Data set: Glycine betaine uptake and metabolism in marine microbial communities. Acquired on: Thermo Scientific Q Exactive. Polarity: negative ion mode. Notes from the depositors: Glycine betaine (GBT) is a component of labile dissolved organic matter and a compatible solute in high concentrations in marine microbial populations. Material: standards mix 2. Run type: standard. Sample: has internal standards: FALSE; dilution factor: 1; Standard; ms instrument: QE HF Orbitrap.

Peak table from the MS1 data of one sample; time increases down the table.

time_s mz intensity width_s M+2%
563 163.062 3.2e5 11 -
563 134.035 3.1e5 19 -
563 157.051 2.7e5 8 -
563 111.055 2.1e5 9 -
563 133.051 2.0e5 6 -
563 159.067 1.8e5 16 -
563 107.024 1.6e5 14 -
563 175.062 1.6e5 11 -
564 116.047 2.7e5 10 -
565 119.034 2.9e5 11 -
565 304.067 2.6e5 15 -
565 322.065 2.5e5 14 -
565 96.008 1.8e5 52 -
565 428.029 1.2e5 7 -
566 60.957 2.9e5 12 -
566 344.047 1.5e5 11 -
566 284.268 1.2e5 15 -
568 171.138 1.6e5 66 -
568 344.059 1.4e5 13 -
569 63.999 1.5e5 8 -
569 210.059 1.4e5 7 -
569 137.940 1.4e5 13 -
570 114.935 3.4e5 8 -
573 214.081 9.5e4 5 -
574 284.268 1.5e5 8 -
574 110.035 1.2e5 13 -
575 115.003 4.0e5 29 -
575 135.944 3.4e5 70 -
577 61.027 3.4e5 25 -
577 246.930 2.3e5 29 -
577 107.933 1.5e5 28 -
577 95.024 1.2e5 8 -
577 214.933 1.2e5 16 -
578 61.005 2.4e5 27 -
578 206.952 1.4e5 14 -
579 114.935 3.3e5 10 -
580 180.958 3.4e5 46 -
580 188.954 1.2e5 21 -
580 162.959 1.2e5 18 -
582 129.055 1.2e5 6 -
